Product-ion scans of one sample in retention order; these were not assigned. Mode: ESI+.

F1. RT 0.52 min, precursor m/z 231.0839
100.0397(6%)
110.0516(8%)
111.0798(6%)
118.9438(4%)
125.0976(5%)
127.0558(5%)
140.0383(6%)
141.0897(6%)
148.0160(7%)
159.0897(6%)
160.0828(5%)
162.0390(8%)
163.0343(4%)
164.0662(5%)
167.0623(6%)
171.0556(7%)
171.1005(4%)
173.0799(6%)
176.0849(5%)
177.0353(4%)
179.0694(4%)
187.0603(6%)
187.0862(5%)
187.1167(4%)
194.0788(5%)
195.0635(4%)
196.0635(5%)
197.0507(6%)
199.0569(7%)
207.0249(5%)
209.0469(10%)
226.0459(5%)
231.0824(100%)

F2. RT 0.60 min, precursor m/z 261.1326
98.9862(5%)
107.0491(4%)
129.0480(5%)
146.0516(7%)
149.0893(4%)
162.0533(6%)
167.0609(6%)
170.0463(4%)
172.9550(5%)
184.0853(7%)
188.0930(5%)
191.0016(4%)
197.0486(4%)
197.1231(6%)
198.1213(5%)
209.0840(6%)
209.1154(6%)
214.1407(6%)
215.0498(6%)
217.1346(4%)
221.0412(4%)
227.0583(7%)
227.1557(6%)
227.7408(5%)
228.1276(4%)
230.0634(5%)
230.1023(7%)
235.0601(7%)
240.1206(4%)
242.0800(6%)
242.1446(5%)
243.0798(5%)
244.0589(7%)
244.1187(9%)
244.1617(6%)
261.1307(100%)

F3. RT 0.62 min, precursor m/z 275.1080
93.0673(9%)
112.0751(9%)
125.0587(8%)
128.0356(9%)
129.1076(12%)
133.1031(10%)
165.0441(6%)
165.0812(9%)
166.0863(7%)
174.0983(6%)
184.0457(6%)
185.1073(9%)
186.0920(9%)
204.9947(10%)
212.0964(8%)
214.0443(6%)
215.0821(14%)
217.1042(13%)
225.0647(8%)
231.0176(5%)
239.1352(10%)
259.0843(13%)
259.1103(9%)
260.1830(5%)
263.1042(7%)
275.1110(100%)

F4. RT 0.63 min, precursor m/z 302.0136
110.9848(4%)
112.0746(3%)
126.0984(6%)
128.0302(4%)
139.0386(4%)
142.9360(5%)
146.0303(5%)
157.0329(6%)
167.0409(5%)
169.0705(5%)
170.0736(7%)
173.0466(3%)
181.0938(5%)
184.1117(4%)
185.0808(37%)
186.0890(21%)
193.0880(4%)
202.1067(7%)
204.0306(6%)
206.1170(4%)
207.0658(4%)
213.0452(5%)
219.0490(6%)
221.0575(100%)
222.0608(18%)
223.0581(37%)
225.0997(5%)
251.0487(5%)
254.1221(4%)
256.2198(3%)
267.0815(3%)
283.0801(4%)
283.1709(3%)

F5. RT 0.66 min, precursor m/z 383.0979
85.0288(7%)
105.0346(8%)
119.0372(9%)
122.0580(7%)
148.0636(8%)
161.0320(7%)
177.0519(6%)
178.1357(11%)
185.0539(7%)
188.1415(8%)
199.0905(15%)
201.0395(6%)
206.0856(8%)
206.9910(10%)
207.0583(7%)
207.0760(8%)
217.0752(10%)
225.0631(11%)
226.0977(9%)
228.9862(14%)
230.0793(6%)
252.0796(17%)
255.0040(7%)
263.1487(8%)
279.0882(10%)
280.1861(8%)
282.0748(7%)
287.1297(7%)
300.0134(11%)
302.1497(11%)
305.0217(6%)
342.0678(6%)
343.0984(8%)
364.1315(7%)
364.8204(16%)
383.0925(100%)

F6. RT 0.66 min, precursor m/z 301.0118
102.0521(8%)
109.0277(7%)
111.0397(10%)
140.0422(8%)
153.0630(7%)
157.0728(8%)
157.0961(7%)
168.0554(8%)
169.0672(11%)
170.0675(7%)
171.1026(8%)
177.0518(7%)
179.0758(8%)
185.0797(28%)
186.0902(99%)
187.0981(12%)
190.1122(9%)
194.0847(10%)
204.0340(12%)
205.0334(11%)
207.0781(8%)
209.1061(7%)
219.1020(8%)
221.0610(100%)
223.0539(27%)
223.0780(9%)
224.0540(7%)
229.9628(10%)
248.9727(10%)
256.1001(12%)
257.0830(9%)
262.0683(9%)
267.0753(10%)
281.2505(11%)
284.1438(10%)
299.1452(20%)

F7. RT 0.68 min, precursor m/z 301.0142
98.0594(6%)
107.0661(10%)
127.0765(6%)
133.0455(6%)
136.9305(6%)
137.0640(9%)
142.0776(6%)
156.1024(6%)
164.0576(6%)
169.0643(9%)
171.0992(7%)
180.9984(6%)
183.9914(8%)
185.0795(24%)
186.0906(66%)
197.0649(7%)
204.0338(18%)
205.1279(7%)
221.0560(100%)
222.0560(12%)
223.0577(45%)
235.1140(7%)
236.9574(6%)
242.9964(6%)
246.0799(6%)
247.0027(6%)
257.0695(6%)
258.0576(6%)
265.1531(6%)
267.0568(7%)
270.0815(7%)
276.1023(7%)
283.0793(8%)
286.0786(8%)
299.1060(7%)
301.0128(21%)

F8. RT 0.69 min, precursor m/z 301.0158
89.0614(3%)
90.0550(3%)
99.0412(5%)
108.0637(6%)
116.0758(3%)
129.0484(4%)
133.0530(4%)
141.0479(3%)
145.0890(3%)
151.0399(7%)
157.0852(8%)
167.0665(3%)
169.0638(3%)
177.0580(4%)
184.0795(4%)
185.0824(30%)
186.0888(46%)
191.0653(3%)
196.1008(4%)
203.0120(4%)
205.0288(3%)
219.0394(7%)
221.0104(3%)
221.0590(100%)
222.0615(18%)
223.0613(15%)
223.0985(3%)
229.0140(4%)
251.0512(3%)
254.1646(5%)
257.0673(3%)
263.1434(3%)
283.1723(6%)
284.1115(3%)
294.1106(4%)
301.0175(15%)

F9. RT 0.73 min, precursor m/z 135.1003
79.0512(6%)
88.0411(5%)
89.0605(100%)
91.0550(6%)
106.0417(6%)
107.0713(6%)
116.9651(5%)
117.0915(19%)
135.1022(50%)

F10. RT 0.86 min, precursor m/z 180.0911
79.0562(6%)
83.0862(6%)
85.0624(8%)
91.0164(6%)
103.0553(6%)
107.0885(5%)
108.9802(6%)
118.0435(5%)
133.0529(10%)
135.0118(10%)
135.1211(5%)
137.0559(15%)
141.0197(5%)
142.0655(7%)
143.0517(7%)
146.0153(6%)
147.0439(10%)
149.0627(5%)
152.0428(6%)
156.0886(7%)
162.0831(19%)
164.0740(5%)
165.1124(7%)
168.0914(7%)
171.0851(100%)
173.0540(15%)
177.0508(6%)
180.0936(24%)

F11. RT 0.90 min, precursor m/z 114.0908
85.0634(7%)
86.0672(5%)
95.0472(11%)
96.0758(5%)
97.0586(8%)
114.0917(100%)

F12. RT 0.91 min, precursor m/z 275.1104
93.0714(4%)
127.1012(7%)
130.1237(4%)
131.0842(5%)
133.1090(6%)
138.0236(8%)
139.0409(7%)
141.0926(4%)
159.0889(8%)
167.1124(6%)
168.0737(5%)
174.1115(4%)
181.0887(7%)
182.0754(4%)
189.0359(6%)
201.0801(7%)
214.9849(5%)
215.0860(5%)
223.1563(6%)
228.0619(4%)
229.1150(4%)
231.0779(5%)
233.0688(5%)
237.0566(4%)
241.0618(4%)
241.1079(4%)
243.8706(4%)
248.9816(7%)
258.1316(4%)
266.0337(4%)
271.0247(4%)
275.1102(100%)

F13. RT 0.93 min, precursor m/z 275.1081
127.0773(53%)
139.0471(70%)
154.0517(40%)
155.1021(58%)
159.1120(42%)
165.0890(72%)
195.0978(60%)
199.1678(40%)
204.0673(46%)
205.0910(46%)
213.0950(46%)
214.1194(40%)
215.0791(58%)
216.0921(65%)
217.0198(40%)
217.0660(49%)
217.1192(49%)
230.1218(93%)
239.0877(46%)
240.1057(37%)
244.0475(40%)
245.0061(42%)
245.0596(40%)
246.0798(44%)
247.0576(53%)
250.9047(46%)
258.1080(46%)
259.0620(40%)
259.1209(100%)
260.1818(65%)
273.1265(40%)

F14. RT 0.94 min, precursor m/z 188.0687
81.0484(7%)
95.0830(5%)
107.0832(5%)
113.0613(6%)
117.0660(4%)
118.0643(18%)
119.0638(13%)
126.0903(11%)
132.0801(6%)
133.0324(7%)
137.0594(6%)
142.0950(7%)
143.0725(9%)
144.0261(6%)
144.0794(17%)
146.0615(86%)
147.0634(11%)
151.1096(5%)
153.0499(5%)
165.9836(6%)
166.9616(7%)
167.0633(4%)
170.0675(4%)
170.0818(7%)
171.1148(4%)
173.0755(6%)
173.9638(8%)
188.0697(100%)

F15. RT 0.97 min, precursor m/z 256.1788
89.0603(41%)
90.0665(4%)
112.0873(4%)
133.0861(24%)
140.9910(3%)
142.0744(4%)
147.0711(3%)
149.0434(3%)
153.0874(3%)
154.9649(3%)
170.0661(4%)
177.1106(5%)
181.0961(3%)
193.0181(3%)
193.0478(3%)
193.0820(4%)
195.1253(3%)
197.0896(3%)
209.0741(4%)
211.0345(4%)
237.1114(3%)
239.0855(4%)
239.1487(100%)
240.1540(22%)
253.1543(2%)

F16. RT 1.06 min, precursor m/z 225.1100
87.0451(4%)
112.9543(4%)
113.0114(4%)
118.9177(3%)
133.0910(4%)
142.0548(3%)
143.1059(4%)
146.0504(4%)
149.0942(3%)
150.1366(4%)
151.1149(4%)
155.0610(5%)
159.0220(4%)
160.9004(3%)
167.1052(4%)
172.9743(7%)
189.0534(5%)
191.1037(4%)
196.0288(4%)
204.1074(3%)
206.0807(4%)
207.0774(3%)
207.1010(6%)
208.1094(4%)
209.9881(3%)
212.0648(4%)
215.0815(4%)
223.0946(4%)
225.1072(100%)

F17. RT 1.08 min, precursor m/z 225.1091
99.0438(7%)
109.1006(6%)
127.0775(4%)
135.0444(8%)
137.0999(6%)
154.0250(6%)
165.0513(4%)
165.1263(5%)
166.1508(4%)
167.0648(8%)
169.1350(6%)
177.9538(5%)
179.0924(9%)
180.1180(8%)
182.9710(8%)
189.0446(5%)
193.0589(13%)
197.0468(4%)
199.0841(7%)
199.9995(4%)
204.0403(8%)
207.0656(4%)
207.1013(10%)
208.1310(9%)
209.0135(4%)
213.9658(5%)
225.1121(100%)

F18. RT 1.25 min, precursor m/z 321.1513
95.0471(6%)
97.0289(5%)
106.0519(7%)
113.0324(6%)
121.0402(5%)
161.0364(6%)
167.9928(5%)
181.0808(6%)
190.0647(6%)
194.0277(6%)
206.0815(5%)
220.0915(8%)
233.0730(7%)
235.0610(5%)
242.0850(7%)
253.0481(6%)
257.0775(9%)
260.0771(11%)
260.1134(5%)
263.1327(5%)
265.0288(5%)
276.1241(5%)
303.0238(12%)
303.1407(46%)
319.0580(7%)
319.1374(29%)
321.1509(100%)

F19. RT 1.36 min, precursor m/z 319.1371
88.0482(6%)
100.0450(6%)
107.0863(5%)
118.0945(8%)
127.0557(4%)
143.1066(8%)
155.0484(5%)
160.1332(5%)
161.9520(5%)
169.0489(7%)
180.9590(5%)
188.0270(5%)
193.9545(4%)
196.1309(4%)
201.1244(4%)
207.0286(5%)
215.0864(5%)
218.0500(8%)
233.0898(4%)
255.0676(4%)
259.1744(5%)
261.1242(5%)
265.1142(4%)
265.1374(6%)
272.1062(6%)
273.1487(7%)
291.2558(7%)
300.1921(4%)
303.1474(9%)
317.1174(11%)
319.1351(100%)

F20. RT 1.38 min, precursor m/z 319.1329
116.9870(8%)
118.9718(6%)
159.0863(5%)
169.0153(8%)
183.0960(8%)
188.0696(6%)
203.0195(7%)
210.0956(13%)
218.1246(8%)
221.0701(9%)
229.0303(6%)
229.9641(5%)
233.0714(5%)
234.1197(6%)
248.1333(6%)
260.0847(5%)
261.1235(13%)
262.0777(8%)
269.0687(5%)
275.0879(8%)
277.1761(6%)
277.9988(7%)
281.9197(7%)
285.1704(5%)
303.1422(26%)
304.3773(6%)
317.1147(8%)
319.1355(100%)

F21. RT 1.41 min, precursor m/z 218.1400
81.0695(4%)
99.0399(10%)
102.0556(5%)
105.0693(5%)
119.0802(6%)
123.0806(4%)
125.0619(11%)
144.0823(13%)
147.0802(4%)
147.9804(5%)
152.9579(4%)
155.1077(6%)
163.0226(4%)
165.0577(4%)
170.1555(5%)
177.0609(5%)
183.1002(100%)
183.1456(4%)
184.1096(18%)
185.1180(8%)
194.0701(5%)
200.1237(5%)
201.1086(8%)
202.1315(4%)
203.0394(7%)
207.0235(4%)

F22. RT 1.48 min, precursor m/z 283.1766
89.0609(100%)
111.0458(8%)
124.0537(7%)
128.9870(5%)
133.0849(56%)
136.0858(5%)
151.0946(4%)
154.9859(5%)
164.0420(5%)
167.0698(7%)
177.1128(35%)
178.1250(4%)
183.0081(5%)
189.0976(5%)
195.1276(13%)
205.0576(7%)
209.0546(7%)
221.0492(4%)
223.0890(17%)
226.0310(7%)
231.1433(4%)
237.0303(5%)
239.0615(6%)
239.1449(8%)
242.0546(5%)
247.0659(4%)
254.9084(5%)
264.1322(5%)
265.0786(6%)
267.1260(5%)
268.1267(6%)
274.1206(6%)

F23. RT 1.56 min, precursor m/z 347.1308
95.0489(4%)
115.0742(6%)
125.0620(7%)
136.9369(5%)
139.0341(4%)
142.0847(3%)
153.0529(48%)
154.0605(7%)
155.0618(8%)
158.0901(5%)
166.1279(3%)
175.1108(6%)
177.0502(5%)
181.0864(4%)
183.0661(6%)
185.0805(100%)
186.1058(3%)
187.0934(4%)
190.1061(4%)
196.0423(4%)
198.1256(5%)
199.0070(4%)
199.0385(5%)
241.1047(5%)
244.0854(5%)
251.1089(4%)
267.0753(3%)
271.9283(5%)
274.0656(4%)
285.0702(6%)
293.0893(7%)
316.0064(3%)
345.0237(4%)
345.1185(7%)
345.1514(4%)
345.2136(4%)

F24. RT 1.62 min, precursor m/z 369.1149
124.9901(5%)
129.1033(8%)
145.0175(10%)
151.0398(6%)
164.9195(5%)
167.0676(8%)
169.0574(12%)
179.0638(7%)
183.0607(9%)
183.1015(5%)
184.0716(6%)
185.0244(5%)
185.0747(6%)
187.0530(5%)
189.0399(9%)
196.0683(10%)
211.0938(7%)
218.1318(6%)
226.1561(6%)
235.0546(8%)
256.1149(6%)
266.1424(7%)
269.9473(6%)
275.1684(7%)
277.0891(6%)
298.1870(6%)
309.1271(6%)
310.1981(6%)
321.1177(37%)
324.2070(6%)
333.2179(9%)
348.9998(8%)
367.1141(5%)
367.1508(6%)
367.2512(6%)
369.1169(100%)

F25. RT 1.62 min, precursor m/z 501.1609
137.0575(4%)
170.0817(6%)
183.0857(8%)
199.0290(6%)
213.0232(9%)
225.1212(5%)
241.0840(4%)
242.0401(7%)
252.0831(7%)
256.0604(7%)
259.1090(8%)
265.1389(8%)
267.0623(6%)
284.1566(6%)
285.0994(5%)
289.1257(11%)
291.0459(6%)
295.1166(10%)
297.1266(5%)
301.1466(5%)
307.1491(5%)
317.0905(6%)
321.0613(5%)
342.1212(10%)
356.0551(5%)
360.1039(5%)
367.1140(12%)
377.0367(5%)
380.1419(8%)
397.9743(5%)
441.1284(5%)
455.6544(10%)
498.2361(5%)
499.1285(5%)
499.1710(5%)
501.1546(100%)

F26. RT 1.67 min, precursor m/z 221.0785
87.0419(7%)
112.9684(5%)
117.0690(11%)
127.0734(7%)
128.9612(7%)
167.0661(9%)
171.9921(8%)
174.9681(8%)
177.1028(8%)
177.1389(4%)
178.0566(9%)
181.0978(6%)
185.0686(5%)
192.0400(8%)
195.0887(8%)
203.0270(8%)
211.0607(11%)
221.0757(100%)

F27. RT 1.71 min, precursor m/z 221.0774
99.0426(7%)
105.0713(5%)
113.9856(5%)
114.9998(7%)
126.0993(7%)
131.9977(7%)
136.1096(10%)
141.0101(8%)
147.0393(5%)
161.0648(6%)
163.0308(4%)
169.0079(4%)
174.0422(10%)
177.0534(5%)
188.1232(9%)
188.9856(6%)
197.0513(6%)
199.0894(5%)
205.1285(4%)
206.0701(7%)
211.0570(7%)
215.0717(10%)
221.0784(100%)

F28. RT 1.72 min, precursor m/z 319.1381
90.0573(5%)
107.0805(4%)
115.0668(3%)
146.0055(4%)
153.0562(3%)
157.0942(4%)
163.0590(3%)
169.0851(3%)
172.0322(3%)
183.1000(3%)
184.0752(4%)
185.0818(3%)
195.0561(3%)
197.0594(3%)
200.1597(4%)
212.0556(3%)
213.2239(3%)
217.1003(3%)
221.0738(3%)
225.0864(4%)
248.0761(5%)
261.1267(11%)
265.0837(3%)
271.0284(4%)
271.0883(3%)
277.0572(3%)
285.0170(3%)
299.0831(3%)
303.0536(3%)
303.1390(3%)
304.1389(5%)
314.0692(3%)
315.0938(4%)
317.1071(3%)
317.1571(7%)
319.1372(100%)

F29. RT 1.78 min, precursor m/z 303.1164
83.0499(2%)
121.1047(6%)
122.0388(6%)
123.0423(5%)
124.0120(4%)
124.0507(3%)
133.1050(3%)
134.0929(4%)
137.0601(100%)
138.0626(27%)
139.0650(4%)
151.0797(5%)
152.0382(3%)
153.0661(3%)
165.0545(3%)
170.0407(3%)
170.1096(3%)
181.0612(3%)
197.0664(3%)
198.1505(3%)
203.0405(3%)
207.0645(3%)
209.0590(3%)
211.0657(3%)
211.0982(5%)
213.0908(3%)
215.8799(2%)
221.0763(3%)
251.0579(3%)
258.0883(3%)
273.1112(10%)
275.0909(3%)
282.1068(4%)
284.1803(4%)
284.2182(3%)
285.1114(3%)

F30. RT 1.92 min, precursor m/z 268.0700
85.0006(45%)
133.0947(51%)
135.0814(53%)
136.9019(43%)
141.1321(41%)
153.0861(55%)
162.0639(37%)
163.0793(51%)
169.0880(67%)
171.9985(45%)
176.0651(43%)
177.0464(84%)
179.0672(41%)
180.0272(37%)
187.0482(35%)
191.0303(47%)
203.0663(41%)
207.1014(45%)
209.1115(53%)
212.0579(45%)
221.0238(57%)
229.1079(82%)
237.0253(39%)
237.9991(43%)
239.0895(49%)
241.0422(59%)
242.0430(78%)
247.1186(53%)
249.0276(41%)
249.0520(61%)
249.0946(55%)
249.1870(59%)
253.1632(92%)
257.0500(63%)
259.0595(75%)
268.0688(100%)

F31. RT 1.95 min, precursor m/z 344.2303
84.0476(4%)
89.0589(32%)
123.0449(7%)
125.0210(6%)
133.0876(19%)
134.0892(7%)
147.0184(5%)
153.0540(17%)
154.0607(16%)
156.0307(4%)
170.0551(13%)
171.0690(4%)
173.0751(5%)
175.0791(4%)
175.1116(5%)
177.1112(15%)
181.0477(9%)
185.0800(100%)
193.1184(10%)
197.0602(4%)
199.0633(5%)
202.1159(5%)
219.0537(7%)
219.1448(4%)
225.0397(4%)
233.0577(5%)
238.0853(4%)
239.1520(4%)
259.0667(12%)
280.9327(4%)
282.1721(8%)
293.1767(4%)
303.1423(4%)
309.1791(4%)
327.1996(57%)
328.2061(10%)

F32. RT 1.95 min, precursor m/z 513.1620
145.0485(8%)
185.0822(10%)
185.1037(8%)
207.0627(8%)
211.1425(8%)
212.1019(7%)
243.1515(7%)
251.1223(19%)
252.1256(8%)
252.1549(6%)
253.9100(6%)
256.1179(8%)
267.1314(8%)
269.1001(6%)
269.1308(6%)
281.1320(8%)
283.1513(11%)
284.1670(11%)
293.0715(6%)
297.1277(16%)
311.0730(8%)
326.8934(6%)
330.1579(7%)
331.0131(7%)
353.0909(10%)
368.2281(7%)
369.1211(8%)
413.1560(7%)
447.1302(7%)
451.1464(9%)
452.1851(7%)
467.1438(7%)
508.1086(6%)
510.2831(7%)
511.2926(10%)
513.1592(100%)

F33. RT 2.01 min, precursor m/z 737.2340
115.0783(3%)
133.0549(3%)
153.0533(7%)
158.9979(3%)
167.0540(3%)
185.0793(31%)
193.0425(3%)
195.1244(3%)
198.0548(3%)
209.0784(5%)
214.1436(3%)
219.1029(2%)
223.0577(5%)
232.0686(4%)
243.1530(3%)
245.0628(3%)
259.0646(8%)
277.0335(3%)
283.0815(4%)
295.0757(3%)
340.1234(3%)
351.0976(3%)
403.0951(4%)
450.1335(3%)
498.1514(100%)
498.6509(45%)
498.7485(3%)
499.1513(22%)
499.6519(5%)
500.1458(10%)
501.1546(6%)
503.6801(3%)
517.1249(19%)
518.1234(3%)
634.6871(3%)
704.4291(3%)

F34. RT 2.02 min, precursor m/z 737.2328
115.0421(5%)
152.0456(5%)
154.0593(4%)
170.0588(5%)
185.0815(25%)
201.0932(5%)
203.0516(5%)
205.0529(4%)
227.0953(6%)
244.1686(5%)
259.0709(11%)
261.1570(5%)
262.1682(6%)
272.1494(4%)
284.0681(5%)
295.1565(5%)
312.1531(4%)
333.0616(4%)
351.1014(8%)
369.2380(5%)
382.1598(4%)
403.0907(6%)
428.0925(5%)
441.1583(4%)
467.1977(5%)
498.1514(100%)
498.6505(65%)
499.1450(21%)
500.1688(6%)
501.1571(18%)
517.1019(4%)
517.1318(7%)
521.1047(4%)
639.2250(4%)
663.2311(5%)
670.8887(4%)

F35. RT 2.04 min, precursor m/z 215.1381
83.0844(9%)
84.0900(7%)
85.0313(12%)
85.0599(6%)
95.0819(9%)
99.0439(9%)
128.9869(10%)
130.1217(7%)
133.1000(13%)
151.0713(11%)
155.1071(16%)
158.0513(10%)
170.1492(5%)
174.9901(7%)
179.1027(7%)
198.1508(61%)
199.1020(7%)
213.1309(9%)
215.1386(100%)

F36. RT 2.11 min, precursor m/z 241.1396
89.0560(7%)
96.0802(4%)
99.0772(3%)
109.0602(4%)
111.0414(5%)
111.0788(3%)
119.0817(4%)
124.1134(6%)
125.0595(7%)
129.0380(4%)
133.0862(3%)
135.0683(6%)
136.0769(3%)
156.1147(3%)
159.0803(5%)
175.9712(4%)
177.0550(3%)
179.0659(3%)
181.0922(4%)
182.0730(6%)
187.0745(6%)
191.0014(4%)
193.1259(5%)
195.1192(9%)
204.1394(4%)
207.1380(6%)
210.0480(4%)
211.0334(5%)
221.0428(6%)
222.0817(4%)
223.0836(6%)
223.1301(11%)
223.1508(11%)
225.0770(4%)
225.1674(5%)
241.1418(100%)

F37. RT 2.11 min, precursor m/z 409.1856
87.0420(4%)
104.1082(3%)
107.0854(2%)
109.0262(2%)
112.0711(3%)
133.0852(3%)
156.0035(3%)
184.0719(2%)
205.1245(2%)
209.0742(5%)
217.0825(3%)
221.0741(3%)
223.0980(3%)
234.1374(3%)
243.0447(2%)
244.0562(3%)
256.0954(2%)
259.0930(2%)
261.0641(3%)
278.1287(3%)
278.1619(10%)
281.1052(2%)
282.0335(3%)
287.0949(3%)
301.1190(3%)
307.1303(2%)
316.0974(3%)
316.9857(2%)
327.2343(3%)
349.1536(2%)
368.2257(18%)
369.2397(3%)
391.1922(18%)
394.1870(2%)
407.1937(10%)
409.1902(100%)

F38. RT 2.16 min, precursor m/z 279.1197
91.0517(5%)
95.0499(5%)
105.0333(4%)
125.0978(4%)
134.0794(6%)
136.0620(8%)
136.0802(6%)
145.0455(6%)
151.0427(5%)
153.0891(5%)
165.0709(5%)
167.0688(4%)
175.1266(7%)
178.0678(6%)
178.1750(5%)
192.0941(9%)
193.1543(6%)
200.0775(8%)
202.0474(5%)
207.1288(4%)
221.0697(4%)
221.1258(7%)
234.0857(7%)
235.9758(4%)
237.1620(7%)
239.0240(6%)
239.0896(4%)
243.1213(9%)
243.1559(5%)
259.0637(6%)
263.1414(7%)
264.1465(7%)
267.0645(6%)
273.0332(5%)
277.1010(5%)
279.1174(100%)

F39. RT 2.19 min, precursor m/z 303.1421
81.0712(9%)
95.0862(7%)
98.9769(9%)
99.0415(7%)
116.0709(7%)
121.0688(6%)
122.0376(10%)
123.0467(6%)
126.0588(11%)
136.0690(8%)
140.0771(10%)
143.0485(7%)
145.0857(6%)
152.1002(7%)
154.1030(6%)
155.0675(14%)
159.0801(7%)
169.9518(6%)
179.1207(7%)
181.0744(6%)
188.0687(8%)
197.0445(9%)
207.1053(8%)
216.1181(7%)
233.0677(7%)
235.0342(6%)
248.0817(10%)
257.0388(10%)
259.1987(6%)
283.0941(7%)
284.1147(7%)
287.9359(10%)
297.0598(10%)
298.2015(8%)
301.1308(13%)
303.1423(100%)

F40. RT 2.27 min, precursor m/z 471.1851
132.0569(2%)
140.0467(5%)
155.0644(2%)
156.0738(2%)
167.0363(3%)
169.0224(2%)
169.0706(2%)
182.0487(2%)
191.0714(2%)
209.0802(3%)
211.0691(2%)
219.0582(2%)
225.1234(2%)
234.0801(8%)
251.0572(2%)
255.1243(2%)
259.0755(3%)
269.1371(2%)
271.0673(2%)
283.1526(4%)
338.1030(2%)
345.1004(2%)
348.1406(2%)
374.1760(2%)
390.0979(2%)
393.9538(2%)
401.1882(2%)
407.1094(2%)
426.2342(2%)
441.1705(2%)
467.2267(2%)
468.2496(15%)
469.1338(2%)
469.1698(13%)
469.2500(6%)
471.1838(100%)
